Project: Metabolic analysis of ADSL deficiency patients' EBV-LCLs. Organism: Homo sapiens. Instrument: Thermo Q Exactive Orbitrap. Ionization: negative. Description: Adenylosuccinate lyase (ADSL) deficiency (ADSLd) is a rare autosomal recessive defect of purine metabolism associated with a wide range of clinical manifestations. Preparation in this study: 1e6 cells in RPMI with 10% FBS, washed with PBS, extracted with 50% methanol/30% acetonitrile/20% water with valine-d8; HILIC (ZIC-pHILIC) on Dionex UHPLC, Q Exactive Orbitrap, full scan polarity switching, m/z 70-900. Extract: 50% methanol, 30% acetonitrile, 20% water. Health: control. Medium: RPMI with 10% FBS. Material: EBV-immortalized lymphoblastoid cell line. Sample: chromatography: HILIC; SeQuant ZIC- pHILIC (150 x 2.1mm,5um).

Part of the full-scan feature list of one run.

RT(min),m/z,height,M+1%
16.52,94.993,5.7e5,-
16.54,80.012,3.1e5,-
16.60,125.900,1.2e5,-
16.62,129.092,5.3e5,-
16.62,95.980,3.0e5,-
16.65,144.975,7.9e5,-
16.65,98.025,3.7e5,-
16.65,219.164,8.6e4,-
16.67,346.845,1.0e5,-
16.69,76.970,2.0e5,-
16.69,219.186,8.8e4,-
16.75,73.030,4.1e5,-
16.75,95.980,3.1e5,-
16.75,142.051,2.2e5,-
16.77,74.994,1.8e5,-
16.77,178.815,1.2e5,-
16.79,114.938,5.7e4,-
16.81,143.916,8.2e5,-
16.81,129.092,5.0e5,-
16.81,99.926,3.1e5,-
16.81,87.009,2.7e5,-
16.81,123.946,2.3e5,-
16.81,144.916,1.1e5,-
16.81,118.927,7.4e4,-
16.81,273.883,6.4e4,-
16.84,80.917,3.4e5,-
16.84,80.012,3.4e5,-
16.84,78.919,2.9e5,-
16.94,125.900,1.1e5,-
16.94,222.765,8.5e4,-
16.94,224.763,6.5e4,-
16.96,94.993,6.2e5,-
16.96,95.980,3.2e5,-
16.98,73.030,3.6e5,-
17.01,219.165,8.1e4,-
17.05,102.056,6.1e5,-
17.05,146.966,4.2e5,-
17.05,118.009,5.6e4,-
17.11,87.009,2.9e5,-
17.13,99.926,2.7e5,-
17.15,125.900,1.1e5,-
17.18,172.970,7.4e4,-
17.20,123.946,3.3e5,-
17.20,187.906,1.0e5,-
17.20,144.916,9.5e4,-
17.26,156.943,5.5e5,-
17.26,73.030,3.7e5,-
17.26,80.917,2.9e5,-
17.28,120.972,1.7e5,-
17.28,171.032,6.2e4,-
17.35,85.030,2.8e5,-
17.35,83.036,9.7e4,-
17.37,100.988,8.5e4,-
17.39,116.935,5.5e4,-
17.43,105.936,5.4e5,-
17.43,96.977,2.1e5,-
17.47,87.009,2.6e5,-
17.49,125.900,1.1e5,-
17.54,288.887,7.8e4,-
17.56,85.030,2.5e5,-
17.58,94.964,6.6e4,-
17.60,115.040,4.3e5,-
17.60,73.030,3.7e5,-
17.62,87.009,3.0e5,-
17.62,142.051,2.2e5,-
17.64,102.056,5.8e5,-
17.64,85.030,2.8e5,-
17.66,125.900,1.1e5,-
17.66,114.938,6.5e4,-
17.68,121.030,8.0e5,-
17.71,80.012,6.0e5,-
17.71,123.946,2.0e5,-
17.71,192.911,1.4e5,-
17.71,118.927,6.9e4,-
17.73,115.004,6.5e4,-
17.75,94.993,7.6e5,-
17.75,98.025,3.7e5,-
17.75,125.900,1.4e5,-
17.75,219.164,8.0e4,-
17.75,500.816,7.5e4,-
17.81,606.781,5.8e4,-
17.81,100.975,5.7e4,-
17.83,84.009,8.0e5,-
17.83,417.856,1.4e5,-
17.83,219.187,7.8e4,-
17.83,609.789,5.6e4,-
17.85,94.993,6.5e5,-
17.85,200.933,7.2e4,-
17.88,101.981,9.7e4,-
17.88,556.806,6.7e4,-
17.92,125.900,1.3e5,-
17.94,222.915,6.9e5,-
17.94,196.936,2.3e5,-
17.94,162.952,2.1e5,-
17.94,180.958,2.0e5,-
17.94,140.966,1.8e5,-
17.94,130.964,7.3e4,-
17.94,232.925,6.3e4,-
17.94,523.821,6.1e4,-
17.96,288.887,8.8e4,-
17.96,180.952,8.3e4,-
17.96,101.013,7.7e4,-
17.98,100.995,2.4e5,-
17.98,100.975,2.0e5,-
17.98,162.980,1.9e5,-
17.98,246.930,1.9e5,-
17.98,184.959,1.4e5,-
17.98,134.986,1.2e5,-
17.98,228.966,1.1e5,-
17.98,332.901,9.2e4,-
17.98,844.728,8.9e4,-
17.98,99.009,8.7e4,-
17.98,306.922,8.5e4,-
18.00,158.944,3.7e5,-
18.00,579.810,1.7e5,-
18.00,124.972,1.5e5,-
18.02,228.957,5.9e5,-
18.02,394.851,2.5e5,-
18.02,200.957,2.5e5,-
18.02,141.981,1.5e5,-
18.02,138.999,1.3e5,-
18.02,144.970,8.8e4,-
18.02,306.898,6.7e4,-
18.02,188.965,5.4e4,-
18.04,632.793,3.1e5,-
18.04,230.947,3.0e5,-
18.04,434.844,2.9e5,-
18.04,311.892,2.5e5,-
18.04,546.850,1.9e5,-
18.04,771.744,1.6e5,-
18.04,334.923,1.5e5,-
18.04,666.282,1.4e5,-
18.04,791.742,1.3e5,-
18.06,462.869,5.0e5,-
18.06,402.884,4.6e5,-
18.06,568.834,4.2e5,-
18.06,291.896,3.3e5,-
18.06,87.009,2.8e5,-
18.06,290.933,1.6e5,-
18.06,134.973,1.6e5,-
18.06,184.975,1.0e5,-
18.06,191.950,7.8e4,-
18.06,480.854,6.3e4,-
18.08,362.892,8.3e5,-
18.08,559.815,7.4e5,-
18.08,204.971,7.0e5,-
18.08,368.384,6.3e5,47
18.08,150.962,6.3e5,-
18.08,129.092,6.0e5,-
18.08,652.790,5.4e5,-
18.08,401.370,5.2e5,-
18.08,343.897,5.1e5,-
18.08,359.892,4.9e5,-
18.08,270.943,4.9e5,-
18.08,145.984,4.7e5,-
18.08,310.935,4.4e5,-
18.08,253.927,4.3e5,-
18.08,328.880,4.1e5,-
18.08,227.948,3.6e5,-
18.08,685.776,3.5e5,-
18.08,303.910,3.2e5,-
18.08,399.884,3.2e5,-
18.08,165.973,2.9e5,-
18.08,364.874,2.9e5,-
18.08,344.877,2.8e5,-
18.08,802.745,2.5e5,-
18.08,237.932,2.2e5,-
18.08,416.900,2.2e5,-
18.08,526.843,2.1e5,-
18.08,738.759,2.1e5,-
18.08,82.974,2.0e5,-
18.08,654.789,1.7e5,-
18.08,330.881,1.7e5,-
18.08,450.843,1.5e5,-
18.08,504.860,1.4e5,-
18.08,211.953,1.4e5,-
18.08,449.861,8.4e4,-
18.08,169.968,8.3e4,-
18.08,674.797,8.2e4,-
18.08,100.002,6.9e4,-
18.08,760.757,6.6e4,-
18.08,118.996,6.4e4,-
18.08,465.857,5.7e4,-
18.10,187.955,7.3e5,-
18.10,348.388,7.1e5,48
18.10,314.900,6.9e5,-
18.10,293.920,5.8e5,30
18.10,262.908,5.3e5,-
18.10,277.925,4.9e5,-
18.10,468.856,4.4e5,-
18.10,431.868,4.3e5,-
18.10,182.989,3.8e5,-
18.10,128.981,2.8e5,-
18.10,376.907,2.7e5,-
18.10,146.980,2.4e5,-
18.10,99.006,2.0e5,-
18.10,164.978,1.9e5,-
18.10,473.860,1.6e5,-
18.10,482.872,1.5e5,-
18.10,696.779,1.4e5,-
